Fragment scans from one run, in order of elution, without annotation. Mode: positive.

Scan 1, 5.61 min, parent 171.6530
major: 62.9285; 89.0588; 67.0536; 64.9268; 70.0649; 91.0536; 79.0540; 81.0693; 77.0384; 71.0850; 87.0434; 95.0848; 69.0685; 133.0847; 83.0853; 93.0690; 71.0487; 109.1005; 105.0688; 65.0383; 88.0753; 119.0841

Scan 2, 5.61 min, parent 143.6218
major: 89.0589; 62.9284; 64.9267; 67.0535; 81.0690; 71.0850; 77.0384; 70.0644; 87.0435; 69.0692; 95.0848; 71.0484; 91.0532; 73.0281; 133.0852; 79.0540; 93.0687; 85.1009; 105.0698; 109.0993; 88.0755; 83.0843

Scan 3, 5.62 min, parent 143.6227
major: 62.9284; 89.0588; 64.9270; 67.0537; 79.0540; 70.0650; 69.0693; 77.0382; 87.0437; 71.0852; 91.0539; 81.0693; 133.0847; 95.0848; 71.0487; 73.0279; 93.0691; 105.0690; 88.0754; 65.0377; 83.0847; 107.0851

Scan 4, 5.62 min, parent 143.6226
major: 62.9284; 89.0591; 64.9264; 81.0690; 67.0538; 91.0538; 77.0379; 69.0691; 71.0848; 70.0647; 95.0844; 79.0538; 87.0433; 71.0484; 93.0691; 73.0277; 80.0499; 65.0380; 94.0651; 107.0846; 60.0803; 88.0756

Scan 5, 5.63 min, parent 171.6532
major: 62.9286; 89.0590; 77.0378; 64.9265; 69.0691; 91.0534; 67.0538; 79.0544; 71.0851; 95.0847; 87.0434; 81.0690; 70.0648; 73.0278; 93.0689; 71.0491; 65.0380; 133.0854; 85.1013; 88.0751; 105.0686; 107.0842

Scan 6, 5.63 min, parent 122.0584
major: 62.9285; 89.0591; 70.0644; 77.0384; 71.0850; 64.9265; 69.0689; 81.0694; 91.0533; 79.0536; 67.0540; 95.0854; 93.0696; 71.0478; 87.0434; 83.0848; 73.0272; 107.0837; 80.0494; 65.0383; 88.0744; 105.0680

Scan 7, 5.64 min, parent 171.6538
major: 62.9284; 89.0592; 67.0537; 77.0382; 64.9267; 70.0643; 81.0694; 69.0696; 79.0537; 91.0529; 71.0854; 87.0433; 95.0848; 133.0839; 93.0687; 65.0384; 71.0488; 73.0278; 105.0700; 83.0846; 88.0747; 107.0845

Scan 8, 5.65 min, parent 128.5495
major: 89.0503; 62.9224; 67.0464; 64.9202; 91.0447; 77.0309; 69.0625; 70.0575; 79.0463; 71.0783; 95.0751; 81.0610; 87.0348; 71.0418; 73.0207; 88.0665; 93.0597; 107.0735; 109.0892; 105.0585; 83.0766; 121.0875

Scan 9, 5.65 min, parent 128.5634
major: 89.0591; 62.9285; 77.0376; 64.9263; 70.0647; 71.0853; 67.0539; 91.0534; 81.0693; 69.0693; 79.0538; 71.0485; 95.0844; 87.0439; 109.1000; 107.0848; 73.0278; 93.0696; 88.0749; 85.1007; 80.0496; 83.0847

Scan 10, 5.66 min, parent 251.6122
major: 62.9282; 89.0593; 64.9264; 77.0382; 70.0646; 91.0536; 71.0849; 67.0538; 87.0436; 69.0700; 133.0852; 71.0491; 95.0848; 81.0690; 79.0539; 93.0686; 65.0379; 105.0682; 73.0284; 109.0998; 88.0755; 97.0999

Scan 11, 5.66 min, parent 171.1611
major: 89.0591; 62.9285; 77.0382; 91.0538; 64.9267; 87.0433; 69.0693; 81.0698; 70.0655; 71.0855; 79.0532; 67.0535; 95.0847; 93.0694; 73.0285; 133.0854; 71.0485; 65.0380; 88.0752; 83.0846; 123.0800; 109.1000

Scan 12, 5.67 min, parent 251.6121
major: 89.0593; 62.9284; 77.0385; 71.0849; 91.0538; 64.9267; 70.0649; 67.0532; 69.0695; 79.0534; 95.0844; 87.0433; 71.0484; 73.0277; 81.0692; 88.0753; 133.0850; 93.0687; 105.0685; 109.0992; 73.0642; 85.1007

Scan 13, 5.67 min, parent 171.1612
major: 62.9285; 89.0592; 77.0383; 71.0851; 81.0693; 70.0648; 64.9267; 67.0542; 91.0532; 79.0538; 95.0853; 69.0693; 71.0485; 73.0280; 87.0432; 88.0758; 65.0382; 133.0858; 93.0686; 83.0844; 80.0509; 97.0645

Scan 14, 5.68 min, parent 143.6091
major: 89.0593; 62.9284; 77.0379; 64.9267; 67.0537; 81.0693; 70.0652; 91.0540; 95.0846; 71.0849; 69.0689; 79.0538; 73.0278; 71.0490; 83.0851; 88.0750; 87.0438; 133.0856; 65.0379; 107.0840; 93.0686; 85.1000

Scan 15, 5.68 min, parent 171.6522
major: 89.0593; 62.9286; 67.0533; 77.0383; 91.0540; 81.0690; 64.9267; 70.0646; 71.0847; 87.0438; 95.0849; 79.0533; 69.0693; 71.0486; 88.0751; 93.0687; 133.0859; 73.0282; 109.1000; 105.0687; 85.1001; 65.0385

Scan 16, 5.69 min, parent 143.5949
major: 89.0502; 62.9222; 77.0304; 64.9203; 70.0580; 91.0444; 71.0777; 69.0621; 81.0611; 67.0474; 71.0417; 93.0599; 87.0345; 88.0662; 109.0889; 133.0727; 65.0318; 95.0755; 107.0743; 79.0458; 73.0575; 85.0926

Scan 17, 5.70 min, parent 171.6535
major: 89.0591; 62.9285; 77.0380; 70.0648; 71.0852; 67.0541; 91.0536; 81.0693; 64.9266; 95.0849; 69.0696; 71.0488; 79.0538; 73.0277; 88.0752; 87.0432; 93.0689; 83.0850; 109.1005; 65.0379; 85.1001; 133.0851

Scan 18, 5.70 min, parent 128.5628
major: 89.0592; 62.9285; 91.0537; 67.0535; 81.0690; 77.0385; 71.0853; 64.9268; 69.0693; 79.0538; 70.0647; 95.0852; 87.0435; 71.0490; 88.0748; 109.1005; 93.0683; 73.0275; 83.0849; 85.1009; 60.0808; 65.0377

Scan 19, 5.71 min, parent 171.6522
major: 89.0590; 62.9289; 91.0536; 77.0379; 67.0537; 64.9261; 70.0645; 81.0692; 71.0850; 79.0537; 69.0694; 71.0482; 87.0435; 95.0845; 93.0691; 65.0376; 88.0748; 109.1002; 133.0859; 73.0281; 107.0841; 83.0857

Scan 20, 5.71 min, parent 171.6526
major: 89.0593; 62.9286; 91.0536; 67.0537; 77.0379; 70.0648; 81.0692; 79.0538; 71.0852; 64.9266; 69.0694; 87.0433; 95.0852; 71.0484; 65.0380; 109.1006; 107.0847; 88.0747; 93.0686; 85.0998; 73.0276; 83.0845

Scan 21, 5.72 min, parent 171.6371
major: 89.0505; 62.9224; 91.0449; 77.0308; 71.0778; 67.0472; 64.9207; 69.0625; 81.0613; 95.0754; 79.0458; 70.0578; 71.0416; 73.0209; 87.0349; 133.0718; 88.0667; 109.0893; 65.0320; 83.0770; 93.0602; 85.0923

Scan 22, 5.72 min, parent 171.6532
major: 91.0538; 89.0593; 62.9285; 67.0536; 77.0380; 71.0850; 64.9268; 69.0696; 81.0691; 70.0650; 87.0436; 95.0853; 73.0276; 133.0857; 79.0541; 65.0381; 93.0694; 88.0750; 85.1006; 71.0486; 83.0846; 109.0999

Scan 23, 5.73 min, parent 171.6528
major: 89.0590; 91.0536; 62.9285; 77.0380; 71.0852; 67.0536; 81.0691; 64.9266; 69.0697; 70.0653; 95.0850; 73.0280; 87.0440; 79.0535; 85.1011; 133.0847; 71.0484; 83.0846; 88.0750; 93.0686; 65.0380; 109.1001

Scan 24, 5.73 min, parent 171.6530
major: 89.0592; 62.9285; 91.0539; 71.0851; 67.0539; 77.0380; 79.0538; 81.0689; 69.0693; 70.0647; 64.9264; 95.0849; 85.1004; 73.0283; 87.0437; 65.0373; 93.0692; 133.0856; 83.0847; 71.0482; 109.1011; 121.0997

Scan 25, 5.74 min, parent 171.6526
major: 89.0593; 62.9286; 91.0536; 71.0849; 67.0537; 81.0694; 77.0380; 64.9265; 69.0693; 95.0848; 70.0651; 73.0279; 79.0539; 93.0692; 83.0850; 85.1007; 133.0856; 71.0489; 65.0381; 87.0434; 109.1003; 107.0845

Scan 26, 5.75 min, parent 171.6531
major: 89.0590; 62.9285; 71.0852; 91.0537; 67.0536; 81.0695; 77.0380; 69.0695; 64.9271; 70.0645; 95.0855; 85.1006; 73.0277; 133.0848; 79.0534; 65.0382; 93.0690; 87.0431; 71.0489; 109.0997; 83.0852; 105.0691

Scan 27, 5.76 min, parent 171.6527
major: 89.0595; 62.9286; 71.0853; 91.0540; 77.0384; 69.0694; 67.0536; 81.0692; 70.0652; 87.0436; 64.9268; 95.0847; 73.0281; 79.0536; 71.0481; 133.0861; 83.0850; 85.1003; 93.0692; 65.0384; 105.0681; 109.1002

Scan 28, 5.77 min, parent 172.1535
major: 89.0592; 62.9286; 71.0853; 77.0381; 67.0536; 69.0692; 81.0691; 91.0538; 70.0649; 64.9268; 133.0854; 95.0849; 73.0271; 71.0485; 93.0694; 87.0430; 83.0850; 79.0538; 85.1006; 65.0381; 88.0754; 109.1004

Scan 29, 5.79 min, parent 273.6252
major: 89.0594; 62.9288; 133.0845; 95.0846; 91.0538; 67.0536; 69.0697; 64.9264; 81.0695; 70.0651; 71.0850; 77.0382; 73.0276; 79.0544; 87.0432; 71.0488; 93.0680
minor: 88.0750; 65.0385; 85.1008; 123.0805; 83.0850

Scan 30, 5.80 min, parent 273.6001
major: 89.0510; 62.9228; 133.0730; 67.0475; 87.0356; 77.0311; 71.0787; 69.0633; 64.9211; 70.0586; 91.0451; 81.0624; 79.0462; 95.0766; 71.0420
minor: 73.0214; 83.0776; 119.0737; 121.0889; 109.0896; 93.0612; 65.0322

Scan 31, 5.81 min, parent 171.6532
major: 89.0592; 62.9284; 77.0383; 67.0535; 133.0856; 69.0698; 64.9266; 87.0432; 81.0695; 70.0645; 95.0849; 91.0541; 71.0850; 73.0275; 71.0485; 79.0535
minor: 93.0692; 109.1005; 83.0846; 65.0379; 60.0441; 88.0749

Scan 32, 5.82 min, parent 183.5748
major: 89.0592; 62.9282; 133.0852; 77.0382; 71.0853; 67.0535; 64.9269; 91.0537; 81.0691; 69.0688; 87.0434; 79.0538; 95.0850; 73.0280
minor: 70.0650; 71.0483; 109.1003; 123.0801; 83.0846; 85.1003; 60.0800; 93.0684

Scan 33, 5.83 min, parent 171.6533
major: 89.0593; 62.9284; 133.0852; 77.0378; 67.0537; 60.0804; 87.0432; 79.0538; 81.0691; 69.0691; 71.0846; 70.0645; 64.9262; 91.0535
minor: 71.0486; 95.0850; 83.0841; 109.1004; 88.0751; 73.0280; 85.1005; 107.0847

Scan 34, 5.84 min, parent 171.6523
major: 89.0593; 62.9283; 133.0849; 77.0382; 67.0538; 60.0800; 69.0696; 91.0534; 64.9267; 87.0434; 70.0647; 71.0851; 81.0693; 109.1002
minor: 71.0487; 79.0537; 95.0848; 65.0384; 83.0847; 73.0281; 93.0695; 60.0447

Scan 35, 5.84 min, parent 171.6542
major: 89.0592; 60.0805; 62.9285; 133.0851; 67.0539; 77.0379; 69.0694; 87.0437; 91.0539; 81.0698; 64.9267
minor: 70.0647; 71.0845; 109.1002; 79.0539; 83.0847; 71.0483; 95.0848; 73.0274; 88.0748; 65.0382; 60.0442

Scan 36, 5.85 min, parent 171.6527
major: 89.0593; 62.9283; 60.0803; 133.0850; 69.0698; 67.0533; 71.0850; 77.0379; 81.0695; 87.0438; 64.9262; 91.0542
minor: 79.0534; 70.0645; 95.0845; 109.0999; 83.0848; 85.1004; 93.0682; 71.0486; 73.0280; 73.0639

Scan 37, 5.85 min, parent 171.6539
major: 89.0592; 133.0848; 60.0802; 62.9285; 67.0536; 69.0693; 77.0380; 64.9262; 71.0850; 81.0691; 87.0429; 70.0655
minor: 91.0536; 73.0281; 79.0537; 83.0850; 95.0845; 109.1001; 71.0487; 85.1009; 107.0842; 60.0442

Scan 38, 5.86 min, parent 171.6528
major: 89.0593; 62.9286; 133.0857; 67.0540; 69.0693; 77.0380; 87.0435; 64.9266; 71.0851; 60.0803; 91.0538
minor: 81.0691; 70.0649; 79.0535; 95.0847; 83.0845; 73.0281; 109.1003; 93.0693; 71.0485; 85.1005; 107.0838

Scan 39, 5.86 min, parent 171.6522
major: 89.0592; 62.9285; 133.0858; 60.0803; 71.0847; 69.0695; 67.0534; 64.9268; 77.0380
minor: 81.0691; 91.0539; 95.0849; 87.0437; 79.0533; 70.0650; 73.0277; 71.0486; 93.0688; 109.1009; 83.0847; 88.0750; 123.0807

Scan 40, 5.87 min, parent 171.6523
major: 89.0594; 62.9283; 133.0849; 60.0806; 71.0848; 67.0538; 77.0377; 69.0693; 87.0433; 64.9266; 81.0689
minor: 95.0843; 70.0647; 91.0530; 79.0537; 109.0997; 85.1010; 71.0487; 73.0275; 83.0850; 65.0380; 107.0839

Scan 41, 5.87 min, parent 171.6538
major: 89.0592; 62.9285; 133.0854; 69.0692; 71.0851; 67.0532; 64.9268; 77.0382; 91.0530; 87.0437; 95.0843; 81.0695; 60.0804
minor: 79.0536; 70.0652; 73.0283; 83.0845; 109.1000; 90.0628; 71.0494; 85.1004; 60.0439

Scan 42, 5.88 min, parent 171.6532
major: 89.0592; 62.9285; 133.0851; 67.0534; 69.0695; 71.0851; 60.0806; 77.0386; 70.0647; 87.0437; 81.0691
minor: 91.0540; 64.9265; 73.0276; 79.0540; 83.0851; 109.0998; 95.0845; 93.0692; 85.1004; 65.0377; 60.0440

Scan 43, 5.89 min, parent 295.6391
major: 89.0594; 62.9285; 71.0849; 69.0695; 67.0537; 70.0648; 133.0854; 77.0380; 87.0436; 91.0540; 64.9269; 81.0695; 95.0846
minor: 60.0802; 71.0484; 73.0277; 79.0532; 93.0691; 83.0852; 85.1003; 105.0692; 88.0749

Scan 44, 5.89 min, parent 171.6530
major: 89.0593; 62.9283; 69.0698; 71.0853; 133.0854; 67.0539; 64.9265; 77.0381; 81.0692; 70.0651; 87.0435
minor: 95.0845; 91.0539; 73.0277; 79.0536; 60.0801; 93.0690; 85.1002; 83.0851; 71.0487; 65.0380; 88.0748

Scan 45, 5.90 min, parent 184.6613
major: 89.0593; 62.9287; 71.0850; 69.0693; 67.0537; 133.0856; 81.0694; 77.0381; 87.0435; 70.0654; 64.9265; 91.0536; 73.0279
minor: 79.0540; 95.0851; 83.0848; 71.0495; 109.1004; 60.0806; 60.0447; 107.0845; 93.0679

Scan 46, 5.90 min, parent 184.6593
major: 89.0593; 62.9286; 69.0693; 71.0851; 133.0853; 67.0536; 81.0694; 64.9265; 91.0540; 73.0281; 77.0383; 95.0847; 85.1004
minor: 83.0849; 70.0645; 87.0438; 79.0539; 60.0805; 93.0691; 65.0379; 71.0494; 109.1003

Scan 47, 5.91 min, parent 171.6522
major: 89.0594; 62.9285; 71.0851; 69.0694; 67.0538; 70.0649; 133.0859; 87.0437; 64.9268; 81.0695; 95.0851; 77.0379; 91.0536; 73.0277
minor: 83.0849; 79.0537; 71.0481; 109.1005; 97.1000; 85.1010; 88.0747; 93.0695

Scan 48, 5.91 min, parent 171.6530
major: 89.0592; 62.9287; 69.0695; 71.0850; 67.0538; 81.0691; 77.0382; 133.0851; 64.9267; 91.0535; 95.0848; 93.0690; 87.0433; 83.0847; 71.0490
minor: 70.0648; 88.0747; 109.1003; 73.0278; 79.0535; 60.0801; 68.9970

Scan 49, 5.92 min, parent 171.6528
major: 89.0592; 62.9284; 69.0698; 71.0847; 67.0537; 133.0855; 95.0846; 83.0848; 64.9266; 81.0691; 77.0380; 87.0430; 70.0649; 79.0535; 91.0537; 85.1003; 73.0279
minor: 60.0443; 60.0805; 109.0998; 93.0685; 71.0487

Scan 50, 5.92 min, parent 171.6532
major: 89.0592; 62.9287; 71.0852; 69.0697; 81.0686; 67.0539; 77.0380; 133.0853; 91.0539; 87.0434; 95.0845; 79.0537; 64.9265; 73.0278; 70.0653; 83.0851
minor: 71.0483; 88.0746; 85.1003; 60.0808; 65.0382; 93.0685

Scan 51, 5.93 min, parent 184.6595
major: 89.0590; 62.9285; 71.0849; 69.0692; 70.0647; 95.0845; 64.9263; 67.0536; 81.0689; 91.0538; 77.0379; 133.0850; 87.0437; 79.0537; 83.0849; 65.0382; 73.0279; 109.1000
minor: 71.0487; 85.1009; 93.0691; 105.0696

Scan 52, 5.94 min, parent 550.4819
major: 89.0592; 62.9287; 67.0538; 69.0692; 71.0849; 64.9266; 77.0382; 87.0431; 73.0280; 81.0693; 70.0645; 133.0852; 91.0537; 85.1003; 95.0845; 83.0846; 79.0534; 109.1002; 88.0756; 93.0681; 71.0488
minor: 123.0793

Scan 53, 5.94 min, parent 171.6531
major: 89.0591; 62.9286; 69.0694; 71.0853; 133.0845; 67.0540; 64.9267; 77.0382; 73.0282; 70.0653; 95.0845; 83.0850; 87.0434; 81.0688; 91.0537; 79.0530; 93.0689; 85.1005; 65.0376; 88.0753; 109.1004
minor: 71.0490

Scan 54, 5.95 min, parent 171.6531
major: 89.0592; 62.9284; 69.0693; 64.9268; 71.0852; 67.0537; 91.0542; 77.0381; 81.0692; 70.0658; 133.0857; 79.0531; 95.0847; 87.0437; 73.0280; 85.1001; 88.0750; 93.0681; 71.0491; 83.0846
minor: 109.1000; 65.0377

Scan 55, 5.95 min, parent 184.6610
major: 89.0592; 62.9286; 71.0848; 91.0535; 69.0694; 64.9267; 70.0648; 67.0535; 77.0378; 133.0847; 81.0685; 87.0435; 95.0842; 79.0536; 73.0278; 71.0485; 83.0851; 97.1002; 93.0676; 85.1009; 107.0849
minor: 60.0445

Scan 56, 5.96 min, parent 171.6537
major: 89.0589; 62.9286; 67.0538; 71.0853; 69.0691; 81.0697; 133.0853; 77.0381; 70.0647; 64.9265; 91.0535; 95.0850; 73.0281; 93.0686; 79.0532; 85.1007; 83.0851; 71.0488; 87.0435; 109.1011; 60.0807; 121.1006

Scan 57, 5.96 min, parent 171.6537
major: 89.0591; 62.9284; 71.0850; 69.0694; 67.0533; 95.0850; 70.0650; 64.9266; 73.0281; 71.0484; 91.0535; 133.0860; 77.0378; 81.0691; 87.0430; 93.0692; 85.1007; 83.0851; 79.0538
minor: 88.0756; 107.0849; 105.0689

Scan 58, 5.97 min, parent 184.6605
major: 89.0593; 62.9285; 71.0851; 67.0539; 69.0694; 81.0690; 64.9265; 73.0278; 91.0540; 77.0376; 133.0852; 95.0844; 70.0652; 79.0536; 87.0438; 83.0850; 71.0483; 93.0687; 60.0443
minor: 73.0646; 85.1007; 105.0688

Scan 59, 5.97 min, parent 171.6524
major: 89.0593; 62.9286; 71.0849; 67.0535; 69.0691; 64.9269; 81.0694; 95.0845; 91.0533; 77.0376; 70.0651; 133.0847; 73.0280; 83.0854; 85.1006; 79.0534; 87.0439; 71.0483; 93.0687; 60.0803
minor: 97.0998; 109.1004

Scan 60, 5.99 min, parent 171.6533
major: 89.0591; 62.9284; 71.0848; 69.0695; 73.0278; 70.0649; 81.0691; 87.0435; 67.0537; 77.0377; 95.0847; 85.1005; 91.0533; 133.0856; 79.0534; 71.0488; 64.9267; 109.0998; 83.0843; 88.0752; 93.0685
minor: 60.0448

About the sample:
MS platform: 6540 Q-TOF LC/MS
Preparation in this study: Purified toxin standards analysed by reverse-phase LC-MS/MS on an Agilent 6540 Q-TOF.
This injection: run type: standard; material: azaspiracid AZA-8
Dataset: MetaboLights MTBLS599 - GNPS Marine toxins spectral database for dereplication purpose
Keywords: GNPS Metabolomics MetaboLights
Accession: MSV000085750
